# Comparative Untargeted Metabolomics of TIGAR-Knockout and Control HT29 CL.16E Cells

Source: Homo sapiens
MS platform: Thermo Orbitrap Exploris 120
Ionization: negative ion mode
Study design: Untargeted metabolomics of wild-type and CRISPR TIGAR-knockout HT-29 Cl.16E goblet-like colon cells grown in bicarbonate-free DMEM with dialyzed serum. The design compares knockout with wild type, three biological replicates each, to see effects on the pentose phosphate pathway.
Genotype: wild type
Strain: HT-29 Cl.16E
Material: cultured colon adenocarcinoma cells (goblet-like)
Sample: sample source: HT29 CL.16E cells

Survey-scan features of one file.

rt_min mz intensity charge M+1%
7.40 221.0307 4.4e5 - -
7.41 196.9943 9.6e5 - -
7.41 198.0327 7.8e5 - -
7.42 134.0472 5.0e5 - -
7.43 139.9756 5.6e5 - -
7.43 154.0622 1.9e6 - -
7.43 112.9611 1.7e6 - -
7.44 72.9697 3.3e6 - -
7.46 72.9697 3.7e6 - -
7.47 514.6833 8.8e5 - -
7.47 455.7347 6.0e5 - -
7.47 568.6521 5.1e5 - -
7.47 432.7375 1.1e6 - -
7.47 172.9579 8.9e5 - -
7.48 72.9697 3.9e6 - -
7.48 112.9611 1.8e6 - -
7.48 160.9494 1.5e6 - -
7.48 392.7834 4.4e5 - -
7.48 156.9135 8.0e5 - -
7.48 139.9756 7.0e5 - -
7.48 134.0472 4.9e5 - -
7.50 496.7114 1.7e6 1 7
7.50 414.7654 2.4e6 1 5
7.50 552.6779 5.7e5 - -
7.51 301.8490 8.6e5 - -
7.51 194.9079 7.7e5 - -
7.51 439.7608 5.5e5 - -
7.51 357.8148 5.3e5 - -
7.51 358.7988 4.6e6 1 4
7.51 178.9340 1.3e6 - -
7.52 480.7374 1.8e6 - -
7.52 78.9590 1.5e6 - -
7.52 536.7040 7.4e5 - -
7.52 482.7353 7.1e5 - -
7.52 256.8638 4.9e5 - -
7.52 342.8248 4.8e6 1 4
7.52 398.7914 2.8e6 1 4
7.52 140.9781 1.4e6 - -
7.52 520.7301 9.4e5 - -
7.52 602.6759 5.1e5 - -
7.52 464.7634 2.2e6 - -
7.52 194.9081 6.2e5 - -
7.52 423.7867 5.5e5 - -
7.52 239.0597 5.2e5 - -
7.53 285.8750 1.2e6 - -
7.53 586.7020 6.6e5 - -
7.53 341.8408 6.0e5 - -
7.53 466.7613 5.9e5 - -
7.53 407.8126 5.8e5 - -
7.53 122.9676 4.0e6 - -
7.53 188.9393 2.7e6 - -
7.54 382.8174 3.6e6 1 4
7.54 448.7894 3.2e6 1 5
7.54 156.9520 2.3e6 - -
7.54 504.7560 1.3e6 - -
7.54 95.9802 1.3e6 - -
7.54 344.8614 4.8e5 - -
7.54 692.6661 4.8e5 - -
7.54 140.9396 4.4e5 - -
7.55 488.7821 1.9e6 1 6
7.55 325.8676 7.6e5 - -
7.55 676.6921 6.3e5 - -
7.55 610.7205 5.4e5 - -
7.55 182.9314 5.2e5 - -
7.55 447.8054 4.6e5 - -
7.55 112.9611 1.6e6 - -
7.55 100.9856 1.5e6 - -
7.55 570.7280 9.5e5 - -
7.56 178.9340 4.1e6 - -
7.56 156.9521 2.1e6 - -
7.56 554.7541 1.6e6 1 7
7.56 594.7466 8.4e5 - -
7.56 432.8154 5.1e6 - -
7.56 660.7184 9.9e5 1 14
7.56 434.8132 7.1e5 - -
7.57 172.9579 1.4e6 - -
7.57 269.9011 2.0e6 - -
7.57 309.8936 1.9e6 - -
7.57 375.8647 1.5e6 - -
7.57 431.8314 8.3e5 - -
7.57 391.8384 8.3e5 - -
7.57 497.8033 6.6e5 - -
7.57 766.6825 5.3e5 - -
7.57 700.7110 4.7e5 - -
7.57 371.8461 5.9e5 - -
7.57 272.9007 4.8e5 - -
7.57 697.7264 4.4e5 1 39
7.58 472.8081 3.1e6 1 7
7.58 538.7800 2.5e6 - -
7.58 284.8984 2.1e6 - -
7.58 644.7444 1.7e6 1 14
7.58 578.7727 1.6e6 - -
7.58 424.8284 1.1e6 1 26
7.58 246.9041 9.4e5 - -
7.58 872.6466 6.0e5 1 18
7.58 312.8933 4.6e5 - -
7.58 383.8554 8.9e5 - -
7.58 656.7537 6.7e5 - -
7.58 684.7369 5.7e5 - -
7.58 636.7573 5.3e5 - -
7.58 603.7708 5.1e5 - -
7.58 378.8645 4.3e5 - -
7.58 978.6105 4.3e5 - -
7.59 750.7085 1.1e6 1 22
7.59 328.8882 6.8e5 - -
7.59 184.9679 7.6e5 - -
7.59 689.7394 5.8e5 - -
7.59 351.8728 4.3e5 - -
7.60 363.8591 1.1e6 - -
7.60 742.7215 6.3e5 - -
7.61 375.8674 2.4e6 - -
7.61 856.6727 1.2e6 - -
7.61 352.8676 7.7e5 - -
7.61 709.7355 6.9e5 - -
7.61 629.7725 4.5e5 - -
7.61 415.8574 2.0e6 1 8
7.61 481.8294 1.5e6 - -
7.61 681.7524 1.2e6 1 26
7.61 648.7667 1.1e6 - -
7.61 962.6368 6.4e5 - -
7.62 575.7883 7.7e5 - -
7.62 562.7987 3.2e6 - -
7.62 893.6812 4.7e5 - -
7.63 522.8060 4.3e6 1 9
7.63 595.7846 7.4e5 - -
7.63 469.8238 5.7e5 - -
7.63 112.9611 1.6e6 - -
7.63 774.7270 8.8e5 - -
7.63 376.3702 4.4e5 - -
7.64 787.7167 7.8e5 - -
7.64 807.7129 7.4e5 - -
7.64 880.6909 6.9e5 - -
7.64 628.7704 4.5e6 - -
7.64 375.8685 2.7e6 - -
7.64 734.7347 2.5e6 - -
7.64 701.7487 1.1e6 1 41
7.64 848.7059 4.3e5 - -
7.65 668.7631 1.4e6 - -
7.65 860.6955 6.7e5 - -
7.65 106.9863 2.9e6 - -
7.65 424.8787 1.3e6 - -
7.65 521.8220 1.1e6 - -
7.65 198.0327 8.5e5 - -
7.65 212.9506 6.5e5 - -
7.65 835.3742 5.5e5 - -
7.66 754.7308 9.9e5 - -
7.66 813.3844 5.7e5 - -
7.66 913.6771 5.4e5 - -
7.66 355.8721 3.2e6 - -
7.66 840.6988 3.1e6 - -
7.66 986.6549 4.8e5 - -
7.66 409.3561 5.9e5 - -
7.67 190.9550 1.8e6 - -
7.67 674.7659 5.5e5 - -
7.67 409.8545 5.1e5 - -
7.67 356.3739 5.0e5 - -
7.68 621.2852 6.0e5 - -
7.69 375.8690 3.0e6 - -
7.69 620.7833 3.0e6 - -
7.69 673.7655 3.0e6 - -
7.69 567.8013 1.7e6 - -
7.69 304.9010 8.7e5 - -
7.69 189.9427 7.5e5 - -
7.69 264.9084 6.3e5 - -
7.69 984.1729 4.6e5 - -
7.69 323.8829 4.4e5 - -
7.70 640.7796 3.1e6 - -
7.70 370.8724 8.2e5 - -
7.70 564.7908 5.2e5 - -
7.70 163.9633 4.9e5 - -
7.70 924.6806 4.6e5 - -
7.70 228.9395 4.4e5 - -
7.70 408.8544 4.4e6 - -
7.70 946.6627 1.7e6 - -
7.70 436.8440 7.8e5 - -
7.70 238.9291 5.0e5 - -
7.71 587.7971 1.5e6 - -
7.71 224.9159 7.5e5 - -
7.71 727.7500 7.3e5 - -
7.71 361.8951 4.6e5 - -
7.71 295.4054 4.5e5 - -
7.72 100.9856 3.4e6 - -
7.72 461.8366 9.6e5 - -
7.72 145.9836 9.0e5 - -
7.72 949.3448 7.6e5 - -
7.72 747.7420 7.6e5 - -
7.72 705.7708 4.4e5 - -
7.72 534.8152 4.4e5 - -
7.73 641.2815 5.8e5 - -
7.74 342.8825 8.4e5 - -
7.74 885.6940 1.4e6 1 29
7.74 641.7769 8.8e5 - -
7.74 1044.6398 6.9e5 - -
7.74 830.3835 5.4e5 3 78
7.74 272.9217 5.4e5 - -
7.74 476.8366 4.3e5 - -
7.75 799.7259 1.9e6 - -
7.75 780.2318 7.5e5 2 63
7.75 376.8644 6.3e5 - -
7.75 482.8291 4.7e5 - -
7.75 202.0788 4.4e6 - -
7.75 779.7298 2.2e6 1 21
7.75 449.8432 7.6e5 - -
7.75 724.4200 5.2e5 - -
7.75 843.7147 4.8e5 3 97
7.75 376.8974 5.6e5 - -
7.76 971.3351 6.3e5 - -
7.76 180.9915 4.4e5 - -
7.76 772.7435 1.0e6 - -
7.77 204.9706 1.3e6 - -
7.77 555.8079 6.7e5 - -
7.77 400.8499 6.0e5 - -
7.77 190.9550 2.1e6 - -
7.77 314.8999 2.0e6 - -
7.77 163.9635 6.8e5 - -
7.77 670.7551 6.1e5 - -
7.77 228.9375 5.8e5 - -
7.77 228.9241 5.3e5 - -
7.77 458.8256 4.8e5 - -
7.77 702.0945 4.4e5 - -
7.77 331.8936 4.3e5 - -
7.78 905.6899 1.7e6 - -
7.78 936.0133 7.8e5 - -
7.78 800.2280 5.6e5 - -
7.78 88.0404 5.1e5 - -
7.78 833.7150 4.6e5 - -
7.78 706.2592 4.5e5 - -
7.78 335.8996 2.7e6 - -
7.78 184.9680 1.7e6 - -
7.78 96.9774 7.8e5 - -
7.78 608.7898 7.2e5 - -
7.78 427.8785 6.4e5 - -
7.78 449.8603 6.4e5 - -
7.78 321.9146 6.2e5 - -
7.78 749.7610 5.1e5 - -
7.78 190.9436 5.0e5 - -
7.78 1019.9876 4.4e5 - -
7.79 505.8481 3.9e6 - -
7.79 187.9553 3.4e6 - -
7.79 318.9149 1.6e6 - -
7.79 358.9067 1.4e6 - -
7.79 823.7414 1.3e6 - -
7.79 424.8787 1.2e6 - -
7.79 645.2904 9.8e5 - -
7.79 508.8362 9.3e5 - -
7.79 759.4068 9.2e5 - -
7.79 824.2332 8.7e5 - -
7.79 717.7766 7.5e5 - -
7.79 464.8714 6.7e5 - -
7.79 812.2241 6.7e5 - -
7.79 361.9065 6.6e5 - -
7.79 877.2153 6.4e5 - -
7.79 255.9428 6.1e5 - -
7.79 296.9079 5.3e5 - -
7.79 211.9529 5.1e5 - -
7.79 147.9628 4.8e5 - -
7.79 963.1823 4.7e5 - -
7.79 467.8710 4.4e5 - -
7.79 230.9361 1.3e6 - -
7.79 720.7641 4.3e5 - -
7.80 336.9004 1.5e6 - -
7.80 898.7056 7.8e5 - -
7.80 714.7536 6.1e5 - -
7.80 1001.6660 5.5e5 - -
7.80 661.4488 4.8e5 - -
7.80 100.9856 3.9e6 - -
7.80 80.0118 1.6e6 - -
7.80 156.9550 1.5e6 - -
7.80 507.8354 1.5e6 - -
7.80 96.9883 1.2e6 - -
7.80 560.3160 1.2e6 - -
7.80 878.2084 1.1e6 - -
7.80 825.0595 8.6e5 - -
7.80 96.9774 8.5e5 - -
7.80 1011.6537 6.8e5 1 42
7.80 674.2671 6.8e5 - -
7.80 906.6886 5.8e5 - -
7.80 586.8172 4.7e5 - -
7.80 697.1045 4.7e5 - -
7.80 901.3620 4.3e5 - -
7.80 873.3770 2.1e6 - -
7.80 508.8477 1.5e6 - -
7.80 166.9574 1.2e6 - -
7.80 991.6579 9.3e5 - -
7.80 489.8530 6.7e5 - -
7.80 866.7164 6.5e5 - -
7.80 661.7720 6.4e5 - -
7.80 833.2145 5.2e5 - -
7.80 222.9269 4.5e5 - -
7.81 296.9193 3.2e6 - -
7.81 860.0461 2.4e6 - -
7.81 384.8752 1.5e6 - -
7.81 845.2224 1.2e6 - -
7.81 792.7413 1.1e6 - -
7.81 826.7285 8.4e5 - -
7.81 548.8291 7.7e5 - -
7.81 767.7490 6.9e5 3 112
7.81 705.7707 5.9e5 - -
7.81 755.7515 5.8e5 - -
7.81 684.1077 5.7e5 - -
7.81 726.2555 5.1e5 - -
7.81 751.7562 5.1e5 - -
7.81 860.7166 4.7e5 - -
7.81 229.9352 1.9e6 - -
7.81 739.7594 1.2e6 - -
7.81 694.7585 1.2e6 - -
7.81 387.8778 9.1e5 - -
7.81 351.8892 8.6e5 - -
7.82 343.8958 1.5e6 - -
7.82 698.2725 1.4e6 - -
7.82 895.7022 6.4e5 - -
7.82 931.0238 6.0e5 - -
7.82 820.7184 4.9e5 - -
7.82 611.8124 1.3e6 - -
7.82 252.9431 1.1e6 - -
7.82 910.2010 8.0e5 - -
7.82 396.8934 7.3e5 - -
7.82 979.6737 5.2e5 - -
7.82 1006.6569 4.9e5 - -
7.83 683.4393 3.1e6 - -
7.83 732.0915 2.7e6 - -
7.83 190.9550 2.4e6 - -
7.83 441.8635 1.9e6 - -
7.83 416.8989 1.2e6 - -
7.83 752.7541 1.0e6 - -
7.83 760.7532 9.0e5 - -
7.83 648.1178 8.6e5 - -
7.83 164.9643 7.7e5 - -
7.83 853.7068 5.7e5 - -
7.83 759.2411 4.8e5 - -
7.83 886.6972 4.3e5 - -
7.83 480.8527 5.1e6 1 6
7.83 100.9856 3.3e6 - -
7.83 751.2546 1.9e6 - -
7.83 613.2980 1.9e6 - -
7.83 895.3677 1.7e6 - -
7.83 718.2689 1.7e6 - -
7.83 830.0495 1.2e6 - -
7.83 400.8851 9.8e5 - -
7.83 237.9322 8.9e5 - -
7.83 270.9287 7.7e5 - -
7.83 783.7486 7.7e5 - -
7.83 230.9275 6.8e5 - -
7.83 917.6994 5.8e5 - -
7.83 786.7490 5.6e5 - -
7.83 929.7052 5.4e5 2 113
7.83 732.7593 5.3e5 - -
7.83 966.6795 5.3e5 2 74
7.83 866.0389 5.2e5 - -
7.83 833.7152 5.0e5 - -
7.83 466.8589 4.9e5 - -
7.83 889.7131 4.7e5 - -
7.83 680.7841 4.7e5 - -
7.83 588.8353 4.4e5 - -
7.84 864.7172 3.1e6 - -
7.84 970.6812 2.9e6 1 18
7.84 203.0866 1.9e6 - -
7.84 571.8200 1.9e6 - -
7.84 772.2443 1.8e6 2 70
7.84 771.2507 1.7e6 - -
7.84 1014.6699 1.7e6 - -
7.84 944.0197 1.5e6 - -
7.84 804.2370 1.2e6 - -
7.84 979.3413 1.2e6 - -
7.84 396.8607 1.0e6 - -
7.84 951.1868 1.0e6 - -
7.84 79.8628 1.0e6 - -
7.84 931.3587 9.3e5 - -
7.84 482.8708 9.3e5 - -
7.84 873.7110 8.6e5 - -
7.84 914.0235 8.3e5 - -
7.84 677.7840 7.5e5 - -
7.84 858.7165 7.0e5 - -
7.84 360.8941 6.6e5 - -
7.84 995.6764 6.0e5 - -
7.84 522.8633 5.5e5 - -
7.84 614.8134 5.2e5 - -
7.84 944.3546 4.9e5 3 99
7.84 773.4036 4.8e5 - -
7.84 800.2281 4.7e5 - -
7.84 888.0397 4.6e5 - -
7.84 1036.6529 4.2e6 1 22
7.84 754.0820 3.0e6 - -
7.84 633.2944 2.5e6 2 55
7.84 134.9731 1.8e6 - -
7.84 402.8717 1.8e6 - -
7.84 966.0102 1.5e6 - -
7.84 442.8643 1.1e6 - -
7.84 246.9424 1.1e6 - -
7.84 789.7382 1.1e6 - -
7.84 825.3942 8.3e5 - -
7.84 614.7993 7.6e5 - -
7.84 159.0095 6.9e5 - -
7.84 73.9758 6.6e5 - -
7.84 453.8497 3.4e6 - -
7.84 983.6710 3.1e6 - -
7.84 348.3868 2.3e6 - -
7.84 468.8551 2.3e6 - -
7.84 696.7697 1.4e6 - -
7.84 686.7770 1.4e6 - -
